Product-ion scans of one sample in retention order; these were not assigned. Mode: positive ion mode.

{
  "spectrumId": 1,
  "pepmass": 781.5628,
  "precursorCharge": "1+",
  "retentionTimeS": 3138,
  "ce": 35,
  "mz": [500.367, 502.407, 518.091, 521.480, 628.089, 721.211, 722.455, 739.571, 763.143, 772.469],
  "relInt": [27, 60, 50, 33, 31, 49, 73, 50, 100, 32]
}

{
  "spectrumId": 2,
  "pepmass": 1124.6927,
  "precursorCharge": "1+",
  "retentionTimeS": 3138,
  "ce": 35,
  "mz": [994.541, 995.594, 1038.589, 1065.721, 1066.656, 1067.554, 1096.661, 1105.834, 1106.610],
  "relInt": [4, 7, 3, 34, 100, 4, 4, 9, 25]
}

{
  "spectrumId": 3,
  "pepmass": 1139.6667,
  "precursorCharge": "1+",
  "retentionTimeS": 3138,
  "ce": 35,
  "mz": [1010.536, 1053.519, 1081.553, 1082.588, 1111.530, 1121.570],
  "relInt": [4, 3, 100, 4, 3, 38]
}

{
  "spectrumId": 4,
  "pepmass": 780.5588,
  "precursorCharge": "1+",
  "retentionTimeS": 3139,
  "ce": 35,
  "mz": [458.116, 497.274, 500.509, 502.372, 518.056, 548.235, 587.466, 682.812, 697.482, 721.336],
  "relInt": [47, 25, 100, 58, 24, 53, 25, 33, 27, 58]
}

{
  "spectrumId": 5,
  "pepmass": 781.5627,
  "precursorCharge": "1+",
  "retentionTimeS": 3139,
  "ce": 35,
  "mz": [226.998, 500.002, 502.394, 503.500, 516.495, 518.552, 598.433, 719.721, 721.149, 722.291],
  "relInt": [43, 57, 100, 51, 50, 38, 52, 42, 41, 59]
}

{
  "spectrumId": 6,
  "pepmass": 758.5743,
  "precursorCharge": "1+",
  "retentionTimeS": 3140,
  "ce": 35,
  "mz": [340.910, 436.274, 477.899, 478.586, 496.318, 502.422, 617.392, 618.836, 629.421, 693.428],
  "relInt": [24, 26, 80, 34, 93, 94, 100, 23, 34, 32]
}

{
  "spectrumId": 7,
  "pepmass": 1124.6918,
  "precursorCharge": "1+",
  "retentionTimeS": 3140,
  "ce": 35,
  "mz": [994.625, 995.661, 1037.594, 1038.640, 1065.666, 1066.593, 1095.578, 1096.578, 1105.606, 1106.615],
  "relInt": [5, 7, 2, 4, 71, 100, 2, 4, 15, 26]
}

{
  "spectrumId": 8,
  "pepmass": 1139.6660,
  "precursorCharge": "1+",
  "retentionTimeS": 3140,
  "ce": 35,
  "mz": [1010.520, 1053.564, 1081.521, 1082.546, 1111.537, 1121.560],
  "relInt": [4, 4, 100, 4, 2, 40]
}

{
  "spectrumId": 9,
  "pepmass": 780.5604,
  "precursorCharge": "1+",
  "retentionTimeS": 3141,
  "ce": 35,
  "mz": [500.305, 518.288, 520.271, 548.335, 597.425, 618.019, 664.003, 664.856, 721.299, 762.609],
  "relInt": [78, 100, 74, 49, 39, 32, 31, 25, 63, 86]
}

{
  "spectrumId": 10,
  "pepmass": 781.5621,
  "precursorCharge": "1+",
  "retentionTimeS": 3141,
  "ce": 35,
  "mz": [500.190, 501.139, 502.299, 518.352, 520.356, 521.333, 598.336, 698.567, 721.330, 722.399],
  "relInt": [72, 87, 50, 30, 45, 31, 47, 42, 49, 100]
}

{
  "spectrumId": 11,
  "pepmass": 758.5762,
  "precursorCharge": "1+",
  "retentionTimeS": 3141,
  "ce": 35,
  "mz": [281.170, 469.969, 478.345, 496.311, 502.353, 617.637, 645.391, 646.324, 660.922, 699.009],
  "relInt": [30, 28, 25, 83, 100, 66, 36, 30, 29, 30]
}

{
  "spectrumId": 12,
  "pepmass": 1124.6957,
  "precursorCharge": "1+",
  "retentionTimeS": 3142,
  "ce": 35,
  "mz": [994.582, 995.603, 1037.622, 1038.608, 1065.638, 1066.613, 1095.604, 1096.582, 1105.580, 1106.581],
  "relInt": [5, 8, 2, 4, 64, 100, 3, 4, 14, 27]
}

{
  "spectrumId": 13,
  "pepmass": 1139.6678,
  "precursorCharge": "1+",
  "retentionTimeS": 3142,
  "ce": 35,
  "mz": [1010.496, 1053.602, 1081.506, 1082.562, 1111.690, 1121.577],
  "relInt": [5, 3, 100, 3, 3, 37]
}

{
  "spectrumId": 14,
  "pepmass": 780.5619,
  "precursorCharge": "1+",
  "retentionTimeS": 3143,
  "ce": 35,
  "mz": [283.302, 500.299, 502.312, 518.344, 520.364, 548.209, 553.632, 569.388, 671.266, 721.396],
  "relInt": [30, 48, 78, 79, 40, 27, 25, 46, 38, 100]
}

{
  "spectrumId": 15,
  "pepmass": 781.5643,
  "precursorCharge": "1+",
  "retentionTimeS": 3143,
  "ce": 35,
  "mz": [309.227, 500.355, 501.356, 502.124, 503.483, 519.483, 564.779, 721.418, 722.314, 763.380],
  "relInt": [37, 33, 100, 50, 80, 25, 28, 81, 72, 72]
}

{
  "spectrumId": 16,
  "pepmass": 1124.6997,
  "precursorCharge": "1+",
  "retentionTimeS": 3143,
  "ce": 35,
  "mz": [994.512, 995.596, 1037.691, 1038.663, 1065.580, 1066.579, 1067.740, 1096.615, 1105.713, 1106.634],
  "relInt": [4, 7, 2, 3, 52, 100, 3, 3, 13, 22]
}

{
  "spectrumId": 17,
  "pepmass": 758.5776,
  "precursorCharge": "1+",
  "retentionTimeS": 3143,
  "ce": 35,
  "mz": [281.124, 333.268, 478.389, 496.391, 502.413, 520.275, 617.690, 618.496, 732.665, 741.667],
  "relInt": [16, 14, 53, 90, 100, 17, 53, 17, 16, 18]
}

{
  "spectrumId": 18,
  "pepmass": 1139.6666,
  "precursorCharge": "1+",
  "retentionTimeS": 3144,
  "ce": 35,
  "mz": [1010.496, 1053.607, 1081.554, 1082.645, 1111.602, 1121.570],
  "relInt": [4, 3, 100, 4, 2, 40]
}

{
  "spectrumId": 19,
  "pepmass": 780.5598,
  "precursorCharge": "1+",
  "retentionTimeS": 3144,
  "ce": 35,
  "mz": [386.123, 500.433, 502.549, 518.211, 548.791, 553.137, 638.507, 668.934, 698.026, 721.397],
  "relInt": [25, 58, 75, 23, 100, 46, 21, 39, 16, 61]
}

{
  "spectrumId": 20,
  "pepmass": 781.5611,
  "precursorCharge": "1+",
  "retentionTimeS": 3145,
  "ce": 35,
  "mz": [500.403, 502.504, 518.472, 548.818, 600.477, 721.410, 722.519, 761.279, 763.360, 764.391],
  "relInt": [100, 76, 82, 36, 39, 88, 59, 27, 35, 64]
}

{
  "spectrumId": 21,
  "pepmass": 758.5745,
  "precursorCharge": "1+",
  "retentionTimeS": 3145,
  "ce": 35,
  "mz": [280.974, 354.850, 495.995, 501.815, 502.521, 575.636, 617.546, 630.443, 663.846, 740.442],
  "relInt": [33, 25, 100, 31, 85, 59, 80, 28, 31, 26]
}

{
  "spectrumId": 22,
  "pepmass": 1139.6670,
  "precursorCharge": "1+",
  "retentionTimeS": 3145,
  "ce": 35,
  "mz": [1010.524, 1053.620, 1081.506, 1082.601, 1111.549, 1121.551],
  "relInt": [4, 3, 100, 3, 3, 39]
}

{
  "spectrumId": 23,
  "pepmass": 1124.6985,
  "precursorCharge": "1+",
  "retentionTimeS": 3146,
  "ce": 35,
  "mz": [864.508, 995.583, 1038.686, 1065.813, 1066.642, 1067.710, 1096.590, 1105.842, 1106.600],
  "relInt": [3, 7, 4, 24, 100, 4, 3, 3, 26]
}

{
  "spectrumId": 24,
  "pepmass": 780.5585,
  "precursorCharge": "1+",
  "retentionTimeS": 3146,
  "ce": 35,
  "mz": [465.150, 499.370, 500.263, 502.342, 520.496, 572.517, 589.133, 652.561, 744.440, 764.480],
  "relInt": [30, 51, 60, 100, 73, 42, 32, 32, 37, 55]
}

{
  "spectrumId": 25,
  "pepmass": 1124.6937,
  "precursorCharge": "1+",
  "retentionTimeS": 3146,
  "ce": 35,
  "mz": [994.692, 995.700, 1037.688, 1038.673, 1065.571, 1066.584, 1067.516, 1096.640, 1105.646, 1106.609],
  "relInt": [4, 5, 2, 4, 43, 100, 4, 4, 10, 24]
}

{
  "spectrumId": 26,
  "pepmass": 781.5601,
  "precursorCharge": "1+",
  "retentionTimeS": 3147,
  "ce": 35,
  "mz": [502.256, 503.412, 518.545, 519.335, 556.305, 683.530, 692.944, 698.481, 721.445, 722.448],
  "relInt": [45, 34, 27, 26, 37, 42, 39, 37, 100, 24]
}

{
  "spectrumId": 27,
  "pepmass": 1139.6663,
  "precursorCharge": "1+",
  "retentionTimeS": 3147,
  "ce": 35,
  "mz": [1010.521, 1053.543, 1081.558, 1082.574, 1111.583, 1121.579],
  "relInt": [4, 3, 100, 3, 2, 38]
}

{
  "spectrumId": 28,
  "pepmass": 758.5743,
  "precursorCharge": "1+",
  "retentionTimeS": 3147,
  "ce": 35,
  "mz": [281.082, 315.317, 382.722, 478.543, 496.428, 502.251, 596.617, 617.432, 709.814, 740.534],
  "relInt": [19, 20, 25, 51, 100, 57, 41, 41, 28, 24]
}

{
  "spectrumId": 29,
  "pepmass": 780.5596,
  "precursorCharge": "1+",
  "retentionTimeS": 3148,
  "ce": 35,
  "mz": [443.078, 500.475, 502.450, 518.399, 520.308, 548.497, 597.206, 721.074, 721.895, 736.630],
  "relInt": [32, 80, 32, 23, 49, 100, 28, 38, 40, 27]
}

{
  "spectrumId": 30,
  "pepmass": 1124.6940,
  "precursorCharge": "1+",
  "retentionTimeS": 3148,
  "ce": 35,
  "mz": [995.598, 1038.601, 1062.727, 1065.856, 1066.631, 1067.639, 1096.643, 1105.889, 1106.657],
  "relInt": [8, 4, 2, 24, 100, 5, 2, 5, 27]
}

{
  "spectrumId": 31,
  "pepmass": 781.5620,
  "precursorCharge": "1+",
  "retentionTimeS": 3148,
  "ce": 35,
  "mz": [309.382, 500.341, 501.425, 502.259, 503.528, 518.272, 549.056, 598.607, 721.169, 722.528],
  "relInt": [43, 61, 66, 49, 55, 74, 100, 44, 53, 84]
}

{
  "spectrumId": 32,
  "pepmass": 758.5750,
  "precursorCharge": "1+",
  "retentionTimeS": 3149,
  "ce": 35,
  "mz": [280.970, 294.250, 478.525, 496.189, 496.820, 502.274, 637.550, 644.374, 660.554, 712.340],
  "relInt": [66, 20, 76, 52, 16, 100, 27, 16, 22, 17]
}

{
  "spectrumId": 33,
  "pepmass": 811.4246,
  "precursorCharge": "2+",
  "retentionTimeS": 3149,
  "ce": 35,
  "mz": [666.145, 680.225, 681.132, 722.808, 736.777, 737.520, 788.266, 793.659, 1165.545, 1222.511],
  "relInt": [15, 55, 25, 14, 100, 34, 16, 14, 21, 11]
}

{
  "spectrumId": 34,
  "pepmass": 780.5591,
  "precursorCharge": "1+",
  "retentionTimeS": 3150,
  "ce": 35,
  "mz": [484.515, 502.422, 518.405, 520.196, 597.265, 697.365, 713.042, 721.064, 721.665, 737.402],
  "relInt": [47, 100, 43, 45, 43, 31, 29, 81, 71, 32]
}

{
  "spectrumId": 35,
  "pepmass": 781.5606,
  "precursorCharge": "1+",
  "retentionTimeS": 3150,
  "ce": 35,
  "mz": [500.339, 502.476, 503.679, 519.093, 520.414, 553.685, 597.731, 598.547, 722.540, 761.315],
  "relInt": [70, 29, 35, 50, 100, 38, 50, 51, 35, 30]
}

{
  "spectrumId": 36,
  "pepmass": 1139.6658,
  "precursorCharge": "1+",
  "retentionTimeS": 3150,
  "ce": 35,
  "mz": [1010.514, 1053.583, 1081.549, 1082.507, 1111.545, 1121.555],
  "relInt": [4, 3, 100, 3, 2, 38]
}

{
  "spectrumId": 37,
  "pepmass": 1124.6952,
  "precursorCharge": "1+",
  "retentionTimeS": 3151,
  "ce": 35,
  "mz": [864.469, 995.554, 1038.645, 1065.725, 1066.621, 1067.501, 1096.554, 1106.499],
  "relInt": [3, 6, 4, 14, 100, 4, 4, 27]
}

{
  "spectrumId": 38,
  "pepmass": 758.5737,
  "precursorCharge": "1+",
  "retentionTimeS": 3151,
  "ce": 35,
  "mz": [281.099, 319.332, 453.189, 462.436, 475.557, 478.393, 496.355, 499.386, 502.406, 637.414],
  "relInt": [100, 50, 23, 31, 22, 51, 32, 27, 89, 25]
}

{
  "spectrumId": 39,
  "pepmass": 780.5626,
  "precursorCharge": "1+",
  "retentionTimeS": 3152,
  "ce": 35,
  "mz": [483.459, 500.329, 502.369, 518.421, 520.358, 536.579, 542.038, 721.151, 759.220, 762.545],
  "relInt": [28, 96, 100, 27, 43, 29, 23, 62, 33, 25]
}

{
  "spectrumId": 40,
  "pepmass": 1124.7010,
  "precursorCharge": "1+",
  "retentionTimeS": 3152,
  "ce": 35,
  "mz": [864.573, 994.577, 995.534, 1038.606, 1065.636, 1066.619, 1067.596, 1096.656, 1105.732, 1106.643],
  "relInt": [2, 4, 7, 4, 38, 100, 4, 4, 10, 23]
}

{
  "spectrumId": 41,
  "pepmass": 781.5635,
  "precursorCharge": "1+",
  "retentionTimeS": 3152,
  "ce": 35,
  "mz": [471.348, 502.449, 520.268, 548.795, 549.527, 722.315, 755.530, 758.420, 761.541, 763.312],
  "relInt": [32, 36, 31, 42, 43, 95, 36, 33, 29, 100]
}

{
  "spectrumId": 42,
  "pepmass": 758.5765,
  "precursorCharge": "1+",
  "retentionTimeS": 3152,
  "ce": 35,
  "mz": [477.651, 496.520, 502.225, 590.558, 617.501, 637.866, 650.714, 712.098, 739.735, 743.086],
  "relInt": [23, 25, 100, 22, 33, 22, 29, 27, 71, 28]
}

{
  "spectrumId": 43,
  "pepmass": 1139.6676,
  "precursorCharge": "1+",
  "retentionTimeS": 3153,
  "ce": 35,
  "mz": [1010.515, 1053.480, 1081.524, 1082.654, 1111.719, 1121.543],
  "relInt": [5, 3, 100, 4, 3, 39]
}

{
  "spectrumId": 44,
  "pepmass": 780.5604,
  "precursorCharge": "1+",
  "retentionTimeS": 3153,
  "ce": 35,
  "mz": [282.353, 483.099, 500.424, 502.456, 518.312, 520.713, 533.842, 720.934, 721.646, 728.496],
  "relInt": [38, 32, 100, 62, 55, 55, 34, 74, 50, 44]
}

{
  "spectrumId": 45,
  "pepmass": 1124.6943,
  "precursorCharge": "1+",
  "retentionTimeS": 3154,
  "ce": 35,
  "mz": [995.578, 1038.462, 1066.535, 1067.596, 1096.585, 1106.601],
  "relInt": [5, 4, 100, 4, 4, 25]
}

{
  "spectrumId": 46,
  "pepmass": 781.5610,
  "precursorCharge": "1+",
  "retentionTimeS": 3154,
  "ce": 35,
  "mz": [309.161, 501.458, 502.311, 518.290, 519.090, 548.847, 549.549, 698.481, 722.509, 762.842],
  "relInt": [50, 41, 30, 31, 32, 100, 72, 21, 68, 22]
}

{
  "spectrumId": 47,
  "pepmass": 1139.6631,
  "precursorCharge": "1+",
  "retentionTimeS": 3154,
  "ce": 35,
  "mz": [1010.523, 1053.541, 1081.511, 1082.597, 1111.529, 1121.604],
  "relInt": [5, 3, 100, 3, 4, 38]
}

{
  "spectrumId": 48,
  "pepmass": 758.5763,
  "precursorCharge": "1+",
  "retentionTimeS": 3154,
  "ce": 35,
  "mz": [428.942, 478.316, 496.228, 502.440, 553.747, 617.505, 629.407, 646.189, 734.835, 740.489],
  "relInt": [23, 49, 56, 100, 47, 55, 21, 27, 27, 25]
}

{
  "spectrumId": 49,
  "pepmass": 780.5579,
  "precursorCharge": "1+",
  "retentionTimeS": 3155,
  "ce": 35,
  "mz": [441.214, 500.560, 502.335, 503.553, 518.444, 639.570, 697.375, 712.293, 721.313, 762.509],
  "relInt": [39, 73, 100, 21, 72, 31, 29, 19, 76, 35]
}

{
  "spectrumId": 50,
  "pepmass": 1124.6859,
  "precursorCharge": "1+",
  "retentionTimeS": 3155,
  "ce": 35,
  "mz": [864.488, 995.587, 1038.707, 1065.780, 1066.607, 1067.646, 1096.498, 1106.550],
  "relInt": [2, 7, 3, 14, 100, 4, 4, 27]
}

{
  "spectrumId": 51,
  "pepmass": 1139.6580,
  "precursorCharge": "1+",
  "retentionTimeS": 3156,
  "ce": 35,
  "mz": [1010.488, 1053.666, 1081.585, 1082.634, 1111.594, 1121.565],
  "relInt": [4, 3, 100, 3, 3, 41]
}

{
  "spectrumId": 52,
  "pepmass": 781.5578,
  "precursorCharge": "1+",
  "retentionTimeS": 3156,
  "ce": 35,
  "mz": [500.613, 501.447, 502.469, 503.357, 519.422, 598.566, 641.130, 721.510, 722.400, 763.234],
  "relInt": [39, 47, 59, 57, 35, 55, 39, 100, 83, 95]
}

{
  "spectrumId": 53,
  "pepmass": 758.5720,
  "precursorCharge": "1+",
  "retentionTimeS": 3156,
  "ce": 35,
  "mz": [249.183, 478.465, 496.530, 502.317, 503.177, 607.268, 617.461, 664.787, 698.798, 719.544],
  "relInt": [34, 37, 24, 100, 21, 25, 40, 23, 17, 42]
}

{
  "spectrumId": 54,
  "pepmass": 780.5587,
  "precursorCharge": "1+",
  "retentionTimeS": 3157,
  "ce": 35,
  "mz": [500.022, 500.739, 502.259, 518.347, 520.424, 558.991, 597.450, 697.749, 721.387, 762.658],
  "relInt": [45, 55, 50, 44, 35, 54, 100, 29, 36, 29]
}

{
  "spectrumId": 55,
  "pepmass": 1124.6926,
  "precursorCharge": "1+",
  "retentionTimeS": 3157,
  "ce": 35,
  "mz": [864.475, 994.761, 995.631, 1038.689, 1065.743, 1066.641, 1067.655, 1096.550, 1105.778, 1106.630],
  "relInt": [2, 3, 6, 4, 36, 100, 2, 3, 9, 24]
}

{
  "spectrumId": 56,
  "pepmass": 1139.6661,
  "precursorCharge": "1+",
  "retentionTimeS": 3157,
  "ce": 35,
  "mz": [1010.530, 1053.613, 1081.553, 1082.594, 1111.499, 1121.566],
  "relInt": [4, 3, 100, 3, 3, 40]
}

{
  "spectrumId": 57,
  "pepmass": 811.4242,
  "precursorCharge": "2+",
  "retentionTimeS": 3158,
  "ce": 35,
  "mz": [666.304, 680.256, 680.973, 722.904, 736.428, 737.104, 788.357, 789.013, 793.587, 1165.529],
  "relInt": [12, 49, 15, 16, 22, 100, 18, 8, 12, 17]
}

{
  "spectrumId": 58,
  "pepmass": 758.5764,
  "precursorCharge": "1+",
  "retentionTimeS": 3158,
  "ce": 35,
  "mz": [265.134, 455.386, 478.395, 496.314, 502.446, 519.981, 660.434, 694.740, 702.150, 741.547],
  "relInt": [22, 20, 30, 45, 100, 34, 15, 32, 34, 15]
}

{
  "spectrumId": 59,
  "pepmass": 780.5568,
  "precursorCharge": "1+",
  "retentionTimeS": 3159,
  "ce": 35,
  "mz": [467.355, 500.364, 502.534, 518.412, 520.215, 548.404, 553.724, 687.855, 697.105, 721.463],
  "relInt": [13, 100, 16, 73, 19, 15, 15, 34, 14, 54]
}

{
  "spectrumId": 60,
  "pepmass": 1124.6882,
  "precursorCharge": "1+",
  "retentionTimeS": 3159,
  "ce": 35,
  "mz": [994.592, 995.685, 1038.571, 1065.657, 1066.602, 1067.550, 1096.635, 1105.776, 1106.614],
  "relInt": [3, 6, 3, 36, 100, 4, 4, 12, 24]
}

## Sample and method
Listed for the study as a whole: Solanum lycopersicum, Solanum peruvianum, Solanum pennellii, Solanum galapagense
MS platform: LTQ-FT (Thermo Fisher Scientific)
Sample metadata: cultivar: Micro-Tom; organism: Solanum lycopersicum; tissue: fruit
Dataset: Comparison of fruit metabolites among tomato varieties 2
